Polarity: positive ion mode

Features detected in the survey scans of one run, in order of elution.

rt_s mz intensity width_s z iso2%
5 186.958 4.6e1 3 - -
6 145.929 4.3e1 10 - -
11 128.953 6.3e1 9 - -
12 186.954 3.5e1 4 - -
13 102.011 3.6e1 9 - -
17 128.952 6.8e1 33 1 -
22 145.935 4.6e1 5 - -
27 158.002 6.1e1 16 - -
28 145.930 3.7e1 3 - -
29 117.936 4.7e1 15 - -
30 143.959 5.8e1 16 - -
33 130.967 6.3e1 23 - -
36 140.961 3.6e1 20 - -
38 128.950 5.3e1 5 - -
39 117.939 3.9e1 5 - -
40 112.112 5.6e1 5 - -
42 129.139 6.0e1 5 - -
42 255.939 5.1e1 3 - -
43 183.963 1.0e2 4 - -
43 214.915 1.0e2 3 - -
43 100.026 6.9e1 4 - -
43 412.913 6.8e1 4 - -
43 328.891 6.3e1 4 - -
43 269.948 6.3e1 3 - -
43 105.003 6.0e1 4 - -
43 132.999 5.9e1 4 - -
43 115.988 3.7e1 4 - -
43 638.864 1.4e2 3 - -
43 426.886 1.3e2 4 - -
43 639.860 1.3e2 3 - -
43 202.970 1.3e2 3 - -
43 312.914 1.2e2 3 1 -
43 382.919 1.2e2 4 - -
43 384.917 1.2e2 2 - -
43 184.961 1.1e2 3 - -
43 201.974 1.1e2 4 - -
43 410.914 1.0e2 3 - -
43 442.863 9.2e1 3 - -
43 540.860 9.1e1 2 - -
43 263.928 8.2e1 4 - -
43 216.949 7.2e1 3 - -
43 524.884 7.0e1 3 - -
43 123.042 6.8e1 4 - -
43 400.897 6.7e1 3 - -
43 542.860 6.6e1 3 - -
43 427.890 6.1e1 3 - -
43 411.916 5.5e1 3 - -
43 110.266 5.3e1 3 - -
43 241.992 5.1e1 2 - -
43 296.937 5.1e1 4 - -
43 671.811 4.9e1 3 - -
43 672.812 4.7e1 3 - -
43 300.898 3.9e1 4 - -
43 110.312 3.5e1 3 - -
44 383.918 7.8e1 3 - -
44 541.866 5.8e1 3 - -
44 129.023 5.7e1 3 - -
44 238.885 5.6e1 2 - -
44 151.952 5.0e1 3 - -
44 267.925 4.9e1 4 - -
44 149.954 8.0e1 4 - -
47 223.023 7.0e1 2 - -
47 526.739 9.4e1 2 - -
47 207.891 9.2e1 2 - -
47 274.870 7.7e1 2 - -
50 222.026 1.2e2 3 - -
50 131.055 1.3e2 4 - -
50 275.846 1.3e2 2 - -
50 310.821 1.0e2 4 - -
50 184.074 8.6e1 3 - -
50 376.788 7.1e1 2 - -
50 133.060 6.8e1 3 - -
51 258.107 1.3e2 3 - -
51 105.111 1.0e2 4 - -
51 104.356 9.4e1 3 - -
51 102.054 9.0e1 4 - -
51 104.402 5.4e1 2 - -
51 120.067 4.6e1 3 - -
52 149.069 5.3e1 3 - -
52 252.012 4.8e1 3 - -
53 604.992 5.7e1 4 - -
54 301.039 5.2e1 5 - -
54 405.000 4.6e1 5 - -
55 276.116 1.0e2 2 - -
55 176.107 9.9e1 4 - -
55 427.082 8.6e1 3 - -
55 1409.360 6.4e1 2 - -
56 478.144 1.3e2 2 - -
56 448.155 1.2e2 3 - -
56 360.140 1.2e2 3 - -
56 292.078 1.2e2 3 - -
56 196.045 1.1e2 2 - -
56 163.060 1.1e2 3 - -
56 475.165 1.1e2 2 - -
56 837.098 1.0e2 4 - -
56 263.085 9.9e1 6 - -
56 1150.140 8.1e1 4 - -
56 133.058 6.7e1 4 - -
56 462.169 6.5e1 3 - -
56 836.091 5.4e1 3 - -
56 134.046 5.1e1 8 - -
56 106.049 4.6e1 6 - -
56 258.105 4.3e1 5 - -
56 189.041 4.3e1 3 - -
56 834.056 3.9e1 3 - -
56 741.124 3.8e1 4 - -
56 256.078 1.3e2 2 - -
56 177.040 1.3e2 3 - -
56 124.039 1.1e2 3 - -
56 358.091 9.9e1 2 - -
56 671.078 8.5e1 4 - -
56 301.110 8.5e1 2 - -
56 683.126 7.0e1 4 - -
56 119.017 7.0e1 2 - -
56 475.999 6.8e1 2 - -
56 326.105 5.7e1 4 - -
56 282.048 5.2e1 2 - -
56 785.057 5.1e1 5 - -
56 129.019 4.3e1 2 - -
56 225.015 4.3e1 3 - -
56 265.017 3.8e1 3 - -
56 157.013 3.5e1 15 - -
57 261.031 1.4e2 4 - -
57 141.019 6.7e1 4 - -
57 397.035 5.8e1 9 - -
57 494.997 7.5e1 10 - -
57 737.058 5.4e1 6 - -
57 576.065 4.6e1 4 - -
58 467.954 9.3e1 5 - -
58 350.044 8.7e1 7 - -
58 230.987 8.1e1 9 - -
58 870.934 6.8e1 4 - -
58 460.192 6.0e1 5 - -
59 277.025 7.5e1 4 - -
59 623.010 4.4e1 3 - -
59 854.975 3.8e1 5 - -
59 118.085 1.2e2 5 - -
59 872.935 3.5e1 8 - -
61 495.007 8.5e1 6 - -
61 349.052 5.6e1 5 - -
61 624.020 4.6e1 4 - -
61 623.005 3.6e1 3 - -
63 157.016 4.5e1 10 - -
63 649.989 4.6e1 7 - -
65 277.022 4.1e1 12 - -
65 193.930 3.4e1 11 - -
70 363.002 4.4e1 9 - -
70 131.039 3.9e1 10 - -
70 735.066 4.4e1 5 - -
70 649.984 3.9e1 7 - -
71 294.095 7.4e1 7 - -
71 387.939 4.6e1 13 - -
71 340.071 4.4e1 5 - -
71 333.995 4.7e1 3 - -
72 318.038 7.0e1 7 - -
73 177.039 6.4e1 6 - -
73 233.058 4.1e1 9 - -
73 141.016 7.0e1 5 - -
73 318.035 5.6e1 11 - -
73 124.040 4.5e1 5 - -
74 256.077 5.6e1 3 - -
77 143.959 4.4e1 14 - -
78 130.085 1.1e2 3 - -
78 162.075 6.5e1 4 - -
78 115.039 3.7e1 4 - -
79 277.026 6.8e1 10 - -
80 294.092 3.7e1 4 - -
80 332.992 5.1e1 21 - -
80 533.992 3.9e1 5 - -
81 128.951 3.8e1 17 - -
81 148.047 6.3e1 8 - -
81 130.967 3.6e1 16 - -
85 150.057 1.2e2 7 - -
86 133.032 9.3e1 7 - -
86 311.089 7.4e1 4 - -
87 251.066 9.8e1 5 - -
87 615.159 5.3e1 4 - -
87 974.176 4.7e1 6 1 -
87 617.161 3.9e1 6 - -
87 735.059 1.3e2 6 1 -
87 130.037 1.3e2 5 - -
87 233.057 1.3e2 8 - -
87 340.076 9.8e1 8 - -
87 162.022 9.0e1 8 - -
87 308.513 7.4e1 4 - -
87 294.095 6.9e1 18 - -
87 750.020 6.7e1 5 - -
87 308.589 4.4e1 4 - -
88 1005.180 8.8e1 5 1 39
88 751.028 8.4e1 7 - -
88 1139.045 4.5e1 6 - -
88 357.978 4.1e1 14 - -
88 699.115 3.9e1 5 - -
88 1142.060 3.9e1 6 1 -
88 697.111 1.2e2 7 - -
88 363.003 7.5e1 6 - -
88 445.961 4.2e1 17 - -
89 362.998 6.7e1 4 - -
89 737.059 4.9e1 8 - -
89 180.051 3.8e1 7 - -
89 664.093 1.2e2 6 1 -
90 364.008 4.9e1 5 - -
90 524.045 4.1e1 7 - -
90 158.961 6.4e1 10 - -
90 143.961 3.5e1 12 - -
91 158.963 5.9e1 5 - -
91 665.103 3.5e1 3 - -
93 129.018 4.7e1 4 - -
93 635.983 4.5e1 5 - -
93 413.959 3.5e1 6 - -
94 196.044 4.8e1 4 - -
94 606.005 4.7e1 7 - -
95 870.928 4.4e1 3 - -
95 850.005 7.0e1 5 - -
96 314.946 4.5e1 8 - -
96 332.991 9.2e1 10 - -
96 334.004 8.3e1 9 - -
96 362.993 7.3e1 4 - -
96 280.083 7.3e1 6 - -
96 606.016 4.2e1 3 - -
96 725.028 3.6e1 7 - -
97 333.998 8.5e1 6 - -
97 723.027 7.3e1 8 - -
97 832.991 6.1e1 8 1 80
97 870.949 5.8e1 7 - -
97 722.012 5.7e1 8 - -
97 442.960 5.5e1 8 - -
97 693.051 4.8e1 8 - -
97 820.005 3.9e1 7 - -
98 387.937 1.0e2 21 - -
98 669.103 6.4e1 6 - -
98 722.022 5.2e1 6 - -
98 869.942 4.2e1 6 - -
98 850.012 1.0e2 10 1 -
98 332.991 9.2e1 10 - -
98 390.045 8.6e1 8 - -
98 803.024 7.5e1 6 - -
98 831.977 6.6e1 8 - -
99 362.999 1.0e2 11 1 -
99 752.023 5.5e1 8 1 39
99 699.119 5.2e1 6 - -
99 848.999 6.7e1 8 - -
99 737.039 4.7e1 7 - -
99 834.982 4.2e1 4 - -
100 386.932 1.3e2 10 - -
100 803.014 6.9e1 6 1 -
100 852.005 6.1e1 9 - -
100 387.941 1.1e2 4 1 -
101 357.976 5.4e1 10 - -
101 228.964 4.9e1 8 - -
103 211.963 5.1e1 5 - -
106 143.959 4.4e1 16 - -
106 190.072 3.6e1 6 - -
107 158.003 5.9e1 11 - -
108 270.094 3.8e1 4 - -
108 277.066 3.5e1 5 - -
110 322.103 4.8e1 5 - -
111 482.090 7.9e1 4 - -
112 312.126 6.1e1 3 - -
112 298.559 3.7e1 4 - -
113 165.053 9.8e1 4 - -
113 101.023 5.0e1 3 - -
113 538.109 3.8e1 4 - -
113 136.074 5.5e1 3 - -
114 241.153 4.3e1 6 - -
115 328.119 3.6e1 3 - -
117 414.150 6.9e1 3 - -
118 505.972 5.0e1 3 - -
119 210.058 9.1e1 4 1 -
119 307.077 6.2e1 7 - -
120 122.069 5.6e1 4 - -
120 138.092 1.1e2 4 1 -
120 412.148 9.4e1 4 - -
122 130.009 3.6e1 22 - -
122 112.964 3.6e1 11 - -
122 147.047 4.6e1 3 1 -
123 392.103 4.4e1 4 1 -
124 162.058 5.3e1 3 - -
124 467.210 3.5e1 2 - -
124 457.978 5.2e1 4 - -
124 374.077 4.8e1 6 - -
125 114.056 4.9e1 3 - -
127 111.020 4.4e1 13 - -
127 130.967 7.3e1 29 1 -
128 128.951 6.7e1 30 - -
128 186.957 5.4e1 14 - -
129 112.963 3.9e1 7 - -
129 158.002 8.1e1 19 - -
130 342.135 8.0e1 3 - -
131 124.039 1.1e2 2 - -
132 350.016 3.7e1 2 - -
133 590.011 1.3e2 5 - -
133 720.037 1.3e2 6 - -
133 332.050 1.2e2 5 1 -
133 1144.070 1.1e2 4 1 38
133 705.079 9.5e1 5 1 28
133 589.013 4.6e1 5 - -
133 1493.148 8.7e1 3 1 60
133 1414.207 8.6e1 3 - -
133 1415.182 6.6e1 3 - -
133 1546.072 6.2e1 4 - -
133 478.042 5.1e1 5 - -
133 764.108 4.3e1 3 - -
133 1839.173 4.3e1 4 - -
133 750.074 3.8e1 3 - -
133 591.004 3.6e1 5 - -
134 1120.113 1.3e2 3 1 53
134 1093.077 1.1e2 5 - -
134 132.379 1.0e2 3 - -
134 145.050 9.2e1 4 - -
134 931.022 8.9e1 4 1 -
134 609.076 8.7e1 5 - -
134 587.173 6.8e1 4 1 -
134 1786.230 5.8e1 3 - -
134 456.142 5.3e1 4 1 -
134 851.081 4.9e1 5 - -
134 1549.061 4.6e1 4 1 -
134 800.994 4.2e1 4 - -
134 276.087 3.9e1 3 - -
134 1466.116 7.5e1 4 1 96
134 1224.108 6.4e1 5 1 45
134 1548.085 4.9e1 3 - -
134 127.040 4.7e1 6 - -
134 1174.027 4.3e1 4 1 69
134 1471.121 3.8e1 3 - -
135 1064.117 7.5e1 5 1 60
135 684.152 4.7e1 4 - -
135 1517.125 4.3e1 4 - -
135 316.076 4.3e1 5 - -
135 723.044 6.8e1 5 - -
136 426.968 1.1e2 5 - -
136 350.013 4.7e1 4 - -
136 693.084 4.6e1 4 - -
136 318.050 1.3e2 4 - -
136 429.966 9.4e1 6 1 -
136 468.994 3.7e1 6 - -
138 286.135 3.7e1 2 - -
141 186.959 5.4e1 6 - -
142 128.950 6.3e1 11 - -
143 151.080 8.2e1 3 - -
144 209.044 9.7e1 3 - -
144 163.043 7.7e1 4 - -
144 227.072 6.4e1 2 - -
144 180.067 5.4e1 3 - -
144 397.015 4.3e1 5 - -
144 414.002 1.4e2 2 - -
144 415.008 1.3e2 3 - -
144 117.037 9.1e1 4 - -
144 187.943 6.3e1 3 - -
144 381.048 5.5e1 2 - -
144 183.968 5.4e1 4 - -
144 322.985 4.1e1 2 - -
144 568.158 3.8e1 4 - -
145 508.137 5.0e1 4 - -
145 203.033 3.6e1 4 - -
145 197.048 6.0e1 3 - -
145 576.050 3.6e1 2 - -
145 577.049 3.5e1 2 - -
146 514.138 1.3e2 2 - -
146 125.023 6.6e1 3 - -
146 359.000 5.8e1 3 - -
146 143.035 4.6e1 5 - -
146 130.008 3.5e1 6 - -
147 138.055 5.0e1 3 - -
148 247.127 6.8e1 3 - -
148 329.054 5.7e1 3 - -
151 313.047 4.6e1 3 - -
151 127.039 1.2e2 3 - -
151 311.068 1.2e2 4 - -
151 327.042 1.1e2 4 - -
151 109.028 5.1e1 3 - -
152 341.997 6.3e1 3 - -
154 485.197 4.7e1 3 - -
154 131.051 4.4e1 3 - -
154 149.059 4.0e1 3 - -
154 103.053 3.4e1 3 - -
155 186.955 6.6e1 15 - -
155 327.982 3.7e1 3 - -
158 384.106 1.4e2 3 1 -
158 686.054 8.5e1 2 - -
158 137.024 7.7e1 3 - -
158 358.081 7.3e1 7 - -
158 412.020 5.5e1 3 - -
158 155.034 1.3e2 2 - -
158 590.039 6.4e1 2 - -
158 365.185 4.7e1 4 - -
160 162.053 4.6e1 3 - -
162 220.117 1.3e2 3 - -
164 282.975 6.5e1 3 - -
164 206.044 3.5e1 3 - -
165 112.966 4.7e1 31 - -
166 141.959 1.3e2 62 - -
167 102.013 5.6e1 12 - -
169 453.048 9.1e1 4 - -
169 174.969 5.1e1 3 - -
171 112.966 4.2e1 8 - -
172 355.105 5.6e1 3 - -
173 186.955 7.8e1 7 - -
174 364.026 6.6e1 3 - -
175 441.983 1.4e2 4 - -
